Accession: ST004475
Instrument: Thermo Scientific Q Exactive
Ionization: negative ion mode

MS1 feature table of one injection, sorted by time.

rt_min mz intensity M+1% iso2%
5.19 115.004 9.2e4 - -
5.19 221.800 9.0e4 - -
5.19 219.037 4.6e4 - -
5.19 152.047 4.5e4 - -
5.19 154.942 3.9e4 - -
5.19 87.027 3.6e4 - -
5.19 349.187 3.3e4 - -
5.19 134.036 3.2e4 - -
5.19 193.062 3.1e4 - -
5.19 153.031 3.0e4 - -
5.19 86.997 3.0e4 - -
5.20 90.019 3.0e5 - -
5.20 118.970 1.3e5 - -
5.20 77.015 3.9e4 - -
5.20 192.958 3.8e4 - -
5.20 91.031 3.7e4 - -
5.21 184.996 7.8e4 - -
5.21 80.917 3.0e4 - -
5.21 88.004 1.2e5 - -
5.21 83.001 6.5e4 - -
5.21 105.019 6.5e4 - -
5.21 125.855 5.7e4 - -
5.21 248.198 4.3e4 - -
5.21 287.150 3.3e4 - -
5.22 183.060 1.1e5 - -
5.22 253.086 6.9e4 - -
5.22 125.945 6.1e4 - -
5.22 134.915 5.3e4 - -
5.22 100.023 4.3e4 - -
5.22 84.022 3.9e4 - -
5.22 205.051 3.2e4 - -
5.22 76.012 3.2e4 - -
5.23 96.970 1.8e5 - -
5.23 185.158 7.8e4 - -
5.23 123.947 6.8e4 - -
5.23 125.946 5.1e4 - -
5.23 247.948 4.9e4 - -
5.23 189.077 4.8e4 - -
5.23 134.816 4.6e4 - -
5.23 218.103 4.3e4 - -
5.23 267.999 4.3e4 - -
5.23 134.916 4.2e4 - -
5.23 118.023 4.1e4 - -
5.23 132.917 4.1e4 - -
5.23 349.082 3.9e4 - -
5.23 136.991 3.7e4 - -
5.23 215.129 3.5e4 - -
5.24 243.124 8.3e4 - -
5.24 147.030 7.9e4 - -
5.24 235.974 5.2e4 - -
5.24 303.145 5.2e4 - -
5.24 183.992 3.0e4 - -
5.24 91.031 3.0e4 - -
5.25 233.103 9.7e4 - -
5.25 212.068 5.6e4 - -
5.25 132.819 4.3e4 - -
5.25 185.045 3.5e4 - -
5.26 116.935 2.0e5 - -
5.26 148.906 1.2e5 - -
5.26 126.904 6.7e4 - -
5.26 72.993 6.5e4 - -
5.26 84.009 5.5e4 - -
5.26 225.796 4.7e4 - -
5.26 416.142 3.0e4 - -
5.27 136.862 1.6e5 - -
5.27 217.108 7.2e4 - -
5.27 83.049 7.0e4 - -
5.27 125.018 3.9e4 - -
5.27 145.030 3.1e4 - -
5.28 140.963 3.2e5 - -
5.28 165.906 3.0e4 - -
5.29 199.098 1.5e5 - -
5.29 123.858 8.0e4 - -
5.29 83.001 7.0e4 - -
5.29 125.854 6.3e4 - -
5.29 86.025 5.0e4 - -
5.29 144.992 3.0e4 - -
5.30 124.905 1.4e5 - -
5.30 232.975 7.4e4 - -
5.30 226.801 7.0e4 - -
5.30 102.056 6.2e4 - -
5.31 185.082 1.9e5 - -
5.31 305.023 1.2e5 - -
5.32 120.988 3.7e4 - -
5.33 148.906 1.3e5 - -
5.37 92.975 3.2e5 - -
5.37 251.071 5.9e4 - -
5.37 224.023 4.6e4 - -
5.38 157.871 1.2e5 - -
5.38 345.015 5.0e4 - -
5.38 387.026 4.7e4 - -
5.38 249.956 3.3e4 - -
5.38 125.043 3.1e4 - -
5.38 219.124 3.1e4 - -
5.39 103.004 3.4e5 - -
5.39 148.906 1.6e5 - -
5.39 94.972 1.2e5 - -
5.39 118.993 3.2e4 - -
5.40 139.904 3.5e4 - -
5.42 105.046 3.4e4 - -
5.43 182.921 2.1e5 - -
5.43 159.869 9.7e4 - -
5.43 134.816 4.2e4 - -
5.43 176.817 3.8e4 - -
5.44 286.974 7.8e4 - -
5.44 100.926 3.6e4 - -
5.44 87.003 3.1e4 - -
5.45 127.001 2.4e5 - -
5.45 174.992 2.2e5 - -
5.45 204.970 1.3e5 - -
5.45 101.981 3.8e4 - -
5.45 103.024 3.7e4 - -
5.45 381.009 3.6e4 - -
5.45 176.984 3.1e4 - -
5.46 181.009 1.4e5 - -
5.46 116.035 8.7e4 - -
5.46 162.960 7.7e4 - -
5.46 119.947 3.5e4 - -
5.47 143.915 2.9e5 - -
5.47 127.997 1.1e5 - -
5.47 123.858 7.1e4 - -
5.47 137.905 6.6e4 - -
5.47 132.982 4.0e4 - -
5.48 246.981 1.8e5 - -
5.48 236.971 1.5e5 - -
5.48 202.026 1.4e5 - -
5.48 263.012 8.8e4 - -
5.48 328.984 8.7e4 - -
5.48 163.908 6.9e4 - -
5.48 123.989 6.1e4 - -
5.48 270.942 6.0e4 - -
5.48 256.996 5.6e4 - -
5.48 130.059 5.2e4 - -
5.48 228.932 4.7e4 - -
5.48 183.898 4.5e4 - -
5.48 198.954 3.5e4 - -
5.48 121.039 3.0e4 - -
5.49 99.926 3.0e5 - -
5.49 143.991 2.5e5 - -
5.49 157.872 2.4e5 - -
5.49 224.803 1.5e5 - -
5.49 299.006 1.3e5 - -
5.49 223.798 8.4e4 - -
5.49 283.029 7.0e4 - -
5.49 215.838 6.0e4 - -
5.49 188.056 5.0e4 - -
5.49 125.855 5.0e4 - -
5.49 83.001 4.3e4 - -
5.49 245.845 4.2e4 - -
5.49 187.905 3.2e4 - -
5.50 148.906 1.7e5 - -
5.50 184.919 9.4e4 - -
5.50 262.955 8.0e4 - -
5.50 191.092 6.6e4 - -
5.50 159.103 4.8e4 - -
5.50 178.815 3.6e4 - -
5.50 154.943 3.3e4 - -
5.50 286.916 3.2e4 - -
5.51 157.053 1.7e5 - -
5.51 135.030 1.6e5 - -
5.51 165.040 7.0e4 - -
5.51 142.996 5.5e4 - -
5.51 247.843 4.6e4 - -
5.51 172.958 4.2e4 - -
5.51 278.986 3.5e4 - -
5.52 156.912 1.9e5 - -
5.52 162.940 1.8e5 - -
5.52 218.006 1.5e5 - -
5.52 144.067 6.5e4 - -
5.52 278.929 6.3e4 - -
5.52 158.909 4.2e4 - -
5.52 168.030 4.0e4 - -
5.52 103.024 3.9e4 - -
5.52 163.024 3.8e4 - -
5.52 153.031 3.1e4 - -
5.52 112.015 3.1e4 - -
5.53 251.097 2.6e5 - -
5.53 179.918 1.2e5 - -
5.53 158.910 9.5e4 - -
5.53 128.045 8.9e4 - -
5.53 112.923 6.8e4 - -
5.53 122.061 6.3e4 - -
5.53 181.917 5.7e4 - -
5.53 162.020 3.1e4 - -
5.54 105.955 2.6e5 - -
5.54 135.045 1.8e5 - -
5.54 363.202 1.6e5 - -
5.54 305.161 1.3e5 - -
5.54 215.051 1.2e5 - -
5.54 317.160 1.0e5 - -
5.54 379.197 1.0e5 - -
5.54 168.067 1.0e5 - -
5.54 419.228 9.0e4 - -
5.54 97.977 8.2e4 - -
5.54 321.156 7.6e4 - -
5.54 111.045 7.5e4 - -
5.54 375.202 7.4e4 - -
5.54 421.244 7.3e4 - -
5.54 241.108 6.7e4 - -
5.54 114.980 6.6e4 - -
5.54 331.176 6.5e4 - -
5.54 299.150 6.1e4 - -
5.54 95.050 6.1e4 - -
5.54 352.213 6.1e4 - -
5.54 361.187 5.7e4 - -
5.54 137.061 4.6e4 - -
5.54 346.260 4.4e4 - -
5.54 243.081 3.4e4 - -
5.54 315.181 3.3e4 - -
5.54 235.119 3.1e4 - -
5.54 118.005 3.1e4 - -
5.55 352.030 1.4e5 - -
5.55 418.974 1.2e5 - -
5.55 182.955 1.2e5 - -
5.55 99.047 8.0e4 - -
5.55 332.953 6.2e4 - -
5.55 187.001 4.4e4 - -
5.55 119.077 3.9e4 - -
5.56 510.934 1.0e5 - -
5.56 460.330 6.6e4 - -
5.56 244.113 6.4e4 - -
5.56 730.877 4.0e4 - -
5.57 314.980 2.6e5 - -
5.57 412.957 1.8e5 - -
5.57 240.992 1.5e5 - -
5.57 294.903 1.1e5 - -
5.57 171.006 4.2e4 - -
5.58 686.811 2.2e5 - -
5.58 134.944 2.1e5 - -
5.58 630.902 1.9e5 - -
5.58 352.732 1.8e5 - -
5.58 312.932 1.7e5 - -
5.58 552.894 1.3e5 - -
5.58 588.833 1.1e5 - -
5.58 650.853 1.0e5 - -
5.58 219.006 9.9e4 - -
5.58 139.976 7.9e4 - -
5.58 494.956 7.2e4 - -
5.58 436.906 6.6e4 - -
5.58 145.969 5.7e4 - -
5.58 134.945 4.9e4 - -
5.58 551.881 4.4e4 - -
5.58 153.017 4.1e4 - -
5.59 506.888 3.1e5 14 33
5.59 356.941 2.9e5 8 -
5.59 454.918 2.1e5 - -
5.59 354.924 1.3e5 - -
5.59 240.952 1.1e5 - -
5.59 728.878 9.6e4 - -
5.59 882.763 9.0e4 - -
5.59 516.950 7.6e4 - -
5.59 604.865 6.7e4 - -
5.59 884.763 6.3e4 - -
5.59 159.058 6.1e4 - -
5.59 451.227 5.7e4 - -
5.59 606.863 5.2e4 - -
5.59 356.922 4.8e4 - -
5.59 453.896 4.4e4 - -
5.60 159.053 3.4e5 - -
5.60 744.853 3.3e5 20 51
5.60 452.901 3.2e5 - -
5.60 158.057 2.0e5 - -
5.60 147.068 1.9e5 - -
5.60 648.855 1.8e5 - -
5.60 353.156 1.8e5 - -
5.60 338.929 1.7e5 - -
5.60 784.788 1.3e5 56 68
5.60 392.937 1.2e5 - -
5.60 688.809 1.2e5 - -
5.60 842.829 1.1e5 - -
5.60 454.899 1.0e5 - -
5.60 552.876 9.6e4 - -
5.60 490.857 9.6e4 - -
5.60 844.828 8.8e4 - -
5.60 355.919 7.2e4 - -
5.60 490.914 6.4e4 - -
5.60 650.871 6.3e4 - -
5.60 450.614 5.8e4 - -
5.60 768.814 5.8e4 - -
5.60 748.849 5.5e4 - -
5.60 426.878 5.3e4 - -
5.61 550.878 2.4e5 - -
5.61 299.002 1.6e5 - -
5.61 157.931 1.5e5 - -
5.61 353.159 1.4e5 - -
5.61 396.979 1.1e5 - -
5.61 352.735 1.0e5 - -
5.61 687.812 8.2e4 - -
5.61 328.900 7.7e4 - -
5.61 632.900 6.6e4 - -
5.61 534.904 5.0e4 - -
5.62 157.010 3.1e5 - -
5.62 156.969 3.1e5 - -
5.62 157.014 2.0e5 - -
5.62 97.977 1.7e5 - -
5.62 144.973 1.5e5 - -
5.62 156.962 1.3e5 - -
5.62 157.117 9.9e4 - -
5.62 156.802 9.8e4 - -
5.62 114.980 9.4e4 - -
5.62 392.880 8.7e4 - -
5.62 172.985 4.8e4 - -
5.62 301.000 4.5e4 - -
5.63 258.964 1.0e5 - -
5.63 157.022 9.0e4 - -
5.63 137.996 6.8e4 - -
5.63 256.947 6.1e4 - -
5.64 158.970 1.5e5 - -
5.64 294.960 1.0e5 - -
5.64 670.836 5.3e4 - -
5.64 136.967 5.1e4 - -
5.64 608.911 4.2e4 - -
5.64 239.997 1.4e5 - -
5.64 212.957 7.0e4 - -
5.64 148.071 3.5e4 - -
5.64 78.959 3.5e4 - -
5.65 315.145 4.5e4 - -
5.65 261.134 4.4e4 - -
5.65 319.176 4.1e4 - -
5.65 99.020 3.3e4 - -
5.66 85.029 9.5e4 - -
5.66 352.213 6.7e4 - -
5.66 265.093 5.5e4 - -
5.67 159.965 3.4e5 - -
5.67 97.029 6.6e4 - -
5.67 393.213 5.3e4 - -
5.67 101.061 5.1e4 - -
5.67 301.166 4.0e4 - -
5.67 186.017 3.7e4 - -
5.67 90.019 3.5e4 - -
5.67 343.176 3.2e4 - -
5.67 316.978 3.0e4 - -
5.67 153.017 3.0e4 - -
5.68 147.068 2.3e5 - -
5.68 180.957 2.1e5 - -
5.68 437.239 7.2e4 - -
5.68 321.155 5.5e4 - -
5.68 346.260 5.2e4 - -
5.68 331.176 5.1e4 - -
5.68 433.244 5.0e4 - -
5.68 479.286 4.9e4 - -
5.68 109.030 4.4e4 - -
5.68 233.103 4.3e4 - -
5.68 153.056 3.8e4 - -
5.68 463.255 3.5e4 - -
5.68 345.156 3.4e4 - -
5.68 225.113 3.4e4 - -
5.68 511.275 3.4e4 - -
5.68 417.249 3.1e4 - -
5.69 155.072 2.9e5 - -
5.69 113.061 2.6e5 - -
5.69 216.028 2.1e5 - -
5.69 459.327 2.0e5 35 -
5.69 363.202 1.6e5 - -
5.69 97.066 1.6e5 - -
5.69 305.160 1.4e5 - -
5.69 99.045 1.4e5 - -
5.69 215.051 1.3e5 - -
5.69 379.197 1.2e5 - -
5.69 205.989 1.1e5 - -
5.69 168.067 1.1e5 - -
5.69 259.118 1.1e5 - -
5.69 361.187 1.1e5 - -
5.69 317.160 1.0e5 - -
5.69 419.228 9.8e4 - -
5.69 224.165 9.3e4 - -
5.69 421.244 8.9e4 - -
5.69 375.202 8.9e4 - -
5.69 118.041 8.5e4 - -
5.69 148.906 7.4e4 - -
5.69 347.171 7.4e4 - -
5.69 333.155 7.3e4 - -
5.69 111.045 7.0e4 - -
5.69 519.347 6.9e4 46 -
5.69 137.061 6.9e4 - -
5.69 241.108 6.5e4 - -
5.69 477.270 6.4e4 - -
5.69 299.150 6.1e4 - -
5.69 403.233 6.1e4 - -
5.69 391.197 6.0e4 - -
5.69 277.129 5.9e4 - -
5.69 95.050 5.7e4 - -
5.69 297.153 5.7e4 - -
5.69 139.077 5.6e4 - -
5.69 217.108 5.4e4 - -
5.69 321.192 5.3e4 - -
5.69 187.097 5.3e4 - -
5.69 377.218 5.1e4 - -
5.69 151.051 5.0e4 - -
5.69 275.150 4.9e4 - -
5.69 345.192 4.9e4 - -
5.69 124.040 4.9e4 - -
5.69 405.213 4.8e4 - -
5.69 449.239 4.7e4 - -
5.69 131.091 4.7e4 - -
5.69 335.171 4.7e4 - -
5.69 461.275 4.6e4 - -
5.69 273.134 4.6e4 - -
5.69 357.192 4.6e4 - -
5.69 387.203 4.5e4 - -
